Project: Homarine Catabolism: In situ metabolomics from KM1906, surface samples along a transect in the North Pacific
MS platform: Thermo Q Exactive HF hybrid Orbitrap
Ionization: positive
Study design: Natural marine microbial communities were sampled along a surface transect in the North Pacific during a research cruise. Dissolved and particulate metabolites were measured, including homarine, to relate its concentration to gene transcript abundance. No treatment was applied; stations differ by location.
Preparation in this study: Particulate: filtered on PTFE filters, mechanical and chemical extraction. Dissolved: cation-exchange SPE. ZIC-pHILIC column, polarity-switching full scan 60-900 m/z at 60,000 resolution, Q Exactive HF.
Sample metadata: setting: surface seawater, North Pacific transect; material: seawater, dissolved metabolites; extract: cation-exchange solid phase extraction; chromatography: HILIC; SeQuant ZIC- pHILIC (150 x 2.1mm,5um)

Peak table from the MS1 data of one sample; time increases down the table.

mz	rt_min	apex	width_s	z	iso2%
84.081	16.83	1.6e4	15	-	-
115.087	16.83	1.6e4	15	-	-
135.067	16.83	1.6e4	38	-	-
93.041	16.83	1.6e4	42	-	-
477.869	16.83	1.6e4	16	-	-
303.904	16.83	1.5e4	36	-	-
422.870	16.85	5.7e4	136	-	-
318.939	16.85	4.8e4	95	-	-
261.144	16.85	2.5e4	39	-	-
240.143	16.85	1.9e4	45	-	-
383.877	16.85	1.8e4	91	-	-
460.855	16.85	1.8e4	18	-	-
169.086	16.85	1.7e4	15	-	-
228.105	16.85	1.6e4	95	-	-
143.011	16.85	1.6e4	35	-	-
447.348	16.86	2.1e4	71	-	-
369.136	16.86	1.7e4	14	-	-
94.046	16.86	1.7e4	12	-	-
78.956	16.88	2.9e4	79	-	-
333.056	16.88	2.2e4	59	-	-
346.983	16.88	1.9e4	65	-	-
98.061	16.88	1.9e4	24	-	-
214.906	16.88	1.6e4	51	-	-
124.041	16.89	2.5e4	27	-	-
140.107	16.91	1.5e4	7	-	-
227.278	16.96	1.9e4	40	-	-
206.140	16.97	1.7e4	44	-	-
99.067	16.97	1.5e4	25	-	-
175.054	16.99	2.3e4	50	-	-
195.122	16.99	1.7e4	59	-	-
252.046	16.99	1.6e4	10	-	-
314.147	16.99	1.6e4	21	-	-
166.050	17.00	1.5e4	72	-	-
211.170	17.03	1.7e4	14	-	-
356.989	17.03	1.6e4	6	-	-
404.859	17.05	2.2e4	13	-	-
151.097	17.05	2.1e4	87	-	-
334.090	17.05	2.1e4	62	-	-
125.108	17.05	1.8e4	163	-	-
171.960	17.05	1.7e4	43	-	-
182.027	17.05	1.5e4	23	-	-
127.087	17.06	1.8e4	36	-	-
596.879	17.06	1.8e4	41	-	-
84.045	17.06	1.8e4	15	-	-
82.014	17.06	1.5e4	53	-	-
112.095	17.10	1.5e4	52	-	-
452.881	17.11	3.6e4	54	-	-
324.908	17.11	1.5e4	10	-	-
274.937	17.11	1.5e4	7	-	-
304.937	17.13	1.5e4	46	-	-
230.175	17.13	1.5e4	15	-	-
78.956	17.14	3.7e4	48	-	-
457.880	17.14	2.8e4	50	-	-
97.065	17.14	2.2e4	38	-	-
447.347	17.14	1.8e4	7	-	-
438.843	17.14	1.8e4	14	-	-
98.061	17.14	1.6e4	40	-	-
208.128	17.14	1.5e4	63	-	-
171.102	17.16	1.6e4	34	-	-
289.249	17.17	1.9e4	45	-	-
142.948	17.19	6.1e4	82	-	-
110.061	17.19	1.8e4	103	-	-
100.051	17.19	1.7e4	88	-	-
482.837	17.22	2.4e4	59	-	-
209.154	17.22	1.7e4	40	-	-
141.051	17.25	6.5e4	181	-	-
279.903	17.25	1.6e4	53	-	-
107.967	17.27	1.8e4	81	-	-
343.896	17.27	1.5e4	8	-	-
100.040	17.28	1.7e4	57	-	-
124.041	17.30	2.6e4	14	-	-
60.058	17.30	1.5e4	29	-	-
441.903	17.31	1.8e4	27	-	-
380.899	17.31	1.6e4	28	-	-
338.870	17.33	2.0e4	77	-	-
106.087	17.34	5.5e4	179	-	-
369.135	17.34	1.6e4	18	-	-
279.159	17.36	7.2e4	858	-	-
143.011	17.36	1.7e4	33	-	-
416.374	17.36	1.6e4	29	-	-
300.885	17.38	3.8e4	59	-	-
277.099	17.38	2.2e4	70	-	-
506.853	17.39	2.2e4	37	-	-
171.102	17.39	1.9e4	34	-	-
462.147	17.39	1.7e4	56	-	-
364.867	17.39	1.5e4	13	-	-
478.866	17.41	5.0e4	180	-	-
164.930	17.41	4.3e4	71	-	-
268.893	17.41	4.3e4	59	-	-
374.904	17.41	2.7e4	49	-	-
351.938	17.41	2.7e4	72	-	-
240.142	17.41	2.4e4	19	-	-
421.874	17.41	1.9e4	116	-	-
356.280	17.41	1.6e4	9	-	-
211.062	17.41	1.5e4	25	-	-
402.885	17.42	3.8e4	169	-	-
356.881	17.42	3.0e4	71	-	-
315.921	17.42	2.6e4	52	-	-
87.067	17.42	1.7e4	9	-	-
195.975	17.42	1.5e4	23	-	-
220.926	17.44	4.2e4	68	-	-
129.957	17.44	2.1e4	55	-	-
103.087	17.44	1.6e4	12	-	-
476.892	17.45	2.0e4	36	-	-
230.175	17.45	2.0e4	36	-	-
174.113	17.45	1.8e4	30	-	-
240.919	17.47	4.6e4	32	-	-
72.045	17.47	1.6e4	17	-	-
218.895	17.47	1.6e4	35	-	-
120.973	17.48	4.4e4	69	-	-
370.983	17.48	2.4e4	13	-	-
344.892	17.50	2.5e4	21	-	-
60.058	17.50	1.6e4	7	-	-
280.900	17.52	2.2e4	21	-	-
73.077	17.52	1.6e4	6	-	-
207.018	17.52	1.6e4	29	-	-
122.007	17.53	5.7e4	98	-	-
186.944	17.53	5.0e4	70	-	-
228.105	17.53	1.5e4	13	-	-
401.888	17.55	5.7e4	182	-	-
323.910	17.55	1.9e4	26	-	-
230.916	17.55	1.8e4	45	-	-
139.076	17.55	1.6e4	20	-	-
438.843	17.55	1.6e4	22	-	-
296.918	17.56	2.1e4	42	-	-
242.907	17.56	1.7e4	66	-	-
265.177	17.56	1.7e4	71	-	-
375.938	17.58	3.5e4	67	-	-
274.910	17.58	3.1e4	9	-	-
479.863	17.58	2.7e4	42	-	-
275.928	17.58	2.3e4	52	-	-
186.953	17.58	2.2e4	41	-	-
77.039	17.59	4.2e4	5	-	-
129.077	17.59	4.1e4	194	-	-
109.076	17.61	1.6e4	36	-	-
274.894	17.62	2.1e4	42	-	-
233.123	17.62	1.7e4	13	-	-
99.067	17.62	1.5e4	16	-	-
206.140	17.64	1.8e4	31	-	-
186.912	17.64	1.7e4	27	-	-
136.950	17.66	5.3e4	68	-	-
89.035	17.66	2.7e4	69	-	-
418.895	17.66	2.4e4	49	-	-
294.973	17.66	2.2e4	57	-	-
113.060	17.66	2.0e4	50	-	-
171.960	17.66	1.7e4	5	-	-
200.968	17.66	1.7e4	40	-	-
484.871	17.66	1.6e4	18	-	-
208.935	17.67	2.0e4	35	-	-
151.097	17.67	1.6e4	55	-	-
226.937	17.67	1.6e4	57	-	-
297.961	17.69	2.4e4	32	-	-
101.060	17.69	2.3e4	65	-	-
229.199	17.69	1.7e4	36	-	-
369.135	17.70	1.6e4	9	-	-
182.027	17.72	1.5e4	9	-	-
101.080	17.73	2.1e4	29	-	-
93.045	17.75	1.8e4	18	-	-
185.117	17.75	1.7e4	18	-	-
368.827	17.75	1.5e4	10	-	-
212.165	17.76	1.7e4	135	-	-
640.787	17.78	2.3e4	10	-	-
337.891	17.78	1.9e4	19	-	-
209.154	17.78	1.9e4	36	-	-
539.843	17.78	1.8e4	7	-	-
84.058	17.78	1.6e4	48	-	-
140.107	17.78	1.5e4	46	-	-
520.356	17.79	3.2e4	18	-	-
352.937	17.79	2.5e4	18	-	-
110.061	17.79	1.6e4	58	-	-
404.871	17.79	1.5e4	21	-	-
255.116	17.81	1.8e4	39	-	-
129.102	17.81	1.6e4	7	-	-
72.045	17.81	1.5e4	10	-	-
97.051	17.81	1.5e4	14	-	-
177.055	17.83	6.1e4	688	-	-
590.716	17.83	3.0e4	16	-	-
89.060	17.83	2.0e4	41	-	-
227.273	17.83	2.0e4	42	-	-
73.040	17.83	1.7e4	19	-	-
111.081	17.83	1.5e4	37	-	-
516.863	17.84	3.3e4	11	-	-
303.903	17.84	2.7e4	23	-	-
808.633	17.84	2.6e4	11	-	-
234.134	17.84	2.2e4	72	-	-
257.153	17.84	1.8e4	9	-	-
563.810	17.84	1.6e4	10	-	-
385.924	17.84	1.5e4	18	-	-
285.964	17.86	7.1e4	18	-	-
547.846	17.86	4.8e4	13	-	-
597.792	17.86	4.7e4	14	-	-
344.929	17.86	4.6e4	17	-	-
624.729	17.86	4.4e4	15	-	-
319.880	17.86	4.2e4	18	-	-
298.960	17.86	4.2e4	13	-	-
124.051	17.86	4.1e4	73	-	-
535.781	17.86	3.6e4	8	-	-
490.894	17.86	3.5e4	16	-	-
557.762	17.86	2.4e4	14	-	-
340.268	17.86	2.1e4	139	-	-
102.067	17.86	2.0e4	32	-	-
136.076	17.86	1.8e4	39	-	-
183.102	17.86	1.7e4	43	-	-
591.810	17.86	1.7e4	18	-	-
411.057	17.86	1.7e4	103	-	-
88.022	17.86	1.7e4	21	-	-
771.785	17.87	5.9e4	10	-	-
781.696	17.87	5.4e4	11	-	-
788.811	17.87	4.4e4	7	-	-
542.890	17.87	4.1e4	14	-	-
803.677	17.87	3.9e4	12	-	-
149.117	17.87	3.2e4	14	-	-
786.651	17.87	3.1e4	10	-	-
576.806	17.87	2.9e4	10	-	-
416.374	17.87	1.8e4	24	-	-
830.614	17.87	1.7e4	8	-	-
241.004	17.87	1.6e4	26	-	-
98.061	17.87	1.5e4	18	-	-
169.086	17.87	1.5e4	9	-	-
798.722	17.89	6.9e4	10	-	-
754.758	17.89	5.5e4	9	-	-
574.826	17.89	2.7e4	7	-	-
759.714	17.89	2.6e4	7	-	-
531.885	17.89	2.4e4	11	-	-
521.819	17.89	2.3e4	13	-	-
423.915	17.89	2.2e4	20	-	-
127.076	17.89	1.9e4	86	-	-
198.149	17.89	1.9e4	87	-	-
517.863	17.89	1.7e4	18	-	-
394.906	17.89	1.6e4	13	-	-
793.766	17.90	6.4e4	10	-	-
592.836	17.90	4.4e4	9	-	-
322.826	17.90	4.1e4	19	-	-
581.761	17.90	3.8e4	10	-	-
603.744	17.90	3.0e4	12	-	-
105.034	17.90	2.8e4	79	-	-
562.719	17.90	2.8e4	15	-	-
359.872	17.90	1.9e4	18	-	-
579.782	17.90	1.9e4	11	-	-
170.154	17.90	1.8e4	135	-	-
556.827	17.90	1.8e4	6	-	-
561.783	17.90	1.6e4	6	-	-
125.096	17.90	1.5e4	25	-	-
366.911	17.92	3.3e4	18	-	-
148.112	17.92	2.7e4	17	-	-
562.810	17.92	2.3e4	31	-	-
115.051	17.92	2.3e4	33	-	-
286.875	17.92	2.1e4	19	-	-
166.050	17.92	2.0e4	24	-	-
216.160	17.92	1.9e4	45	-	-
104.107	17.92	1.7e4	65	-	-
139.076	17.92	1.6e4	152	-	-
81.071	17.92	1.6e4	14	-	-
569.828	17.93	4.4e4	15	-	-
264.893	17.93	4.4e4	17	-	-
602.747	17.93	4.2e4	11	-	-
258.938	17.93	3.6e4	15	-	-
179.064	17.93	2.4e4	24	-	-
258.930	17.93	2.3e4	11	-	-
289.249	17.93	2.2e4	29	-	-
227.271	17.93	2.1e4	29	-	-
340.349	17.93	2.1e4	27	-	-
314.147	17.93	1.9e4	19	-	-
173.081	17.93	1.8e4	22	-	-
347.867	17.93	1.8e4	23	-	-
93.041	17.93	1.6e4	18	-	-
213.077	17.93	1.6e4	6	-	-
172.097	17.93	1.6e4	20	-	-
86.097	17.93	1.5e4	20	-	-
300.844	17.95	6.7e4	20	-	-
341.862	17.95	5.1e4	19	-	-
500.805	17.95	2.5e4	9	-	-
251.985	17.95	2.3e4	40	-	-
320.929	17.95	2.0e4	13	-	-
210.197	17.95	1.9e4	60	-	-
112.095	17.95	1.9e4	13	-	-
540.740	17.95	1.7e4	13	-	-
111.040	17.95	1.5e4	13	-	-
244.191	17.96	5.5e4	443	-	-
77.039	17.96	5.1e4	27	-	-
325.885	17.96	3.8e4	18	-	-
357.892	17.96	3.3e4	15	-	-
420.332	17.96	2.3e4	34	-	-
368.827	17.96	1.9e4	9	-	-
185.117	17.96	1.8e4	16	-	-
232.114	17.96	1.7e4	70	-	-
539.843	17.96	1.7e4	6	-	-
149.060	17.98	5.1e4	202	-	-
363.844	17.98	4.5e4	22	-	-
480.818	17.98	3.7e4	14	-	-
495.849	17.98	3.4e4	20	-	-
381.855	17.98	3.1e4	21	-	-
662.769	17.98	3.0e4	11	-	-
584.792	17.98	3.0e4	22	-	-
544.799	17.98	2.2e4	11	-	-
302.991	17.98	2.1e4	17	-	-
356.990	17.98	2.0e4	28	-	-
195.122	17.98	2.0e4	100	-	-
447.827	17.98	1.9e4	14	-	-
93.070	17.98	1.6e4	16	-	-
273.127	17.99	4.5e4	300	-	-
384.830	17.99	3.4e4	21	-	-
211.097	17.99	2.2e4	81	-	-
230.175	17.99	2.0e4	84	-	-
100.051	17.99	1.8e4	101	-	-
522.818	17.99	1.8e4	15	-	-
182.027	17.99	1.6e4	26	-	-
71.050	17.99	1.6e4	19	-	-
369.861	18.01	2.6e4	26	-	-
425.856	18.01	1.8e4	19	-	-
111.067	18.03	7.1e4	446	-	-
136.950	18.03	2.6e4	8	-	-
139.112	18.03	1.7e4	33	-	-
233.123	18.03	1.5e4	19	-	-
186.149	18.10	1.6e4	15	-	-
125.096	18.10	1.5e4	20	-	-
440.907	18.12	2.0e4	36	-	-
552.872	18.13	1.9e4	39	-	-
73.077	18.13	1.7e4	19	-	-
128.082	18.13	1.6e4	6	-	-
111.040	18.13	1.5e4	4	-	-
164.921	18.16	4.0e4	237	-	-
395.920	18.18	3.5e4	24	-	-
390.965	18.18	2.2e4	68	-	-
392.961	18.18	1.9e4	56	-	-
165.068	18.18	1.9e4	39	-	-
522.873	18.18	1.6e4	21	-	-
322.910	18.20	7.0e4	105	-	-
399.891	18.20	4.5e4	74	-	-
304.900	18.20	3.0e4	72	-	-
164.971	18.20	1.6e4	26	-	-
178.123	18.20	1.6e4	20	-	-
148.112	18.20	1.5e4	29	-	-
502.881	18.21	2.3e4	103	-	-
393.958	18.21	1.5e4	9	-	-
381.881	18.21	1.5e4	22	-	-
77.039	18.23	4.3e4	12	-	-
181.123	18.23	3.2e4	67	-	-
469.939	18.23	2.9e4	36	-	-
344.893	18.23	2.4e4	78	-	-
171.960	18.23	1.8e4	19	-	-
300.929	18.23	1.5e4	20	-	-
500.891	18.24	1.7e4	9	-	-
127.087	18.24	1.7e4	19	-	-
397.916	18.26	3.7e4	43	-	-
105.043	18.26	3.5e4	38	-	-
398.913	18.26	2.1e4	39	-	-
136.062	18.26	2.1e4	73	-	-
473.898	18.26	2.0e4	27	-	-
212.936	18.26	1.8e4	46	-	-
185.154	18.26	1.6e4	13	-	-
82.014	18.27	1.8e4	29	-	-
474.894	18.29	5.5e4	70	-	-
422.870	18.29	4.8e4	111	-	-
478.866	18.29	4.1e4	68	-	-
456.883	18.29	1.7e4	59	-	-
214.906	18.29	1.7e4	35	-	-
208.127	18.29	1.5e4	8	-	-
382.877	18.31	5.1e4	80	1	-
244.933	18.31	3.5e4	56	-	-
274.937	18.31	2.1e4	48	-	-
128.093	18.31	1.9e4	48	-	-
113.060	18.31	1.7e4	55	-	-
239.128	18.32	2.3e4	22	-	-
129.077	18.34	4.6e4	243	-	-
430.783	18.34	1.9e4	17	-	-
475.894	18.34	1.7e4	61	-	-
369.135	18.35	1.5e4	19	-	-
408.801	18.37	5.9e4	8	-	-
442.815	18.37	2.9e4	11	-	-
420.832	18.37	2.2e4	14	-	-
421.829	18.37	2.1e4	7	-	-
415.877	18.37	1.6e4	10	-	-
143.011	18.37	1.5e4	7	-	-
462.855	18.38	2.5e4	10	-	-
484.837	18.38	2.3e4	11	-	-
464.797	18.38	1.8e4	14	-	-
416.874	18.38	1.8e4	6	-	-
399.847	18.38	1.7e4	11	-	-
124.041	18.40	3.2e4	56	-	-
91.051	18.40	2.2e4	65	-	-
457.880	18.40	2.1e4	31	-	-
206.140	18.40	1.7e4	23	-	-
93.041	18.41	1.5e4	12	-	-
289.249	18.41	1.5e4	21	-	-
69.045	18.43	2.1e4	26	-	-
227.268	18.43	1.8e4	21	-	-
153.128	18.43	1.6e4	12	-	-
77.039	18.45	5.0e4	14	-	-
387.913	18.45	2.7e4	12	-	-
172.097	18.45	1.7e4	16	-	-
130.958	18.46	1.8e4	10	-	-
411.056	18.46	1.7e4	7	-	-
232.114	18.46	1.7e4	28	-	-
200.969	18.46	1.6e4	28	-	-
180.940	18.46	1.5e4	11	-	-
142.939	18.48	2.8e4	197	-	-
191.164	18.48	2.4e4	73	-	-
280.984	18.49	1.9e4	16	-	-
127.087	18.49	1.6e4	52	-	-
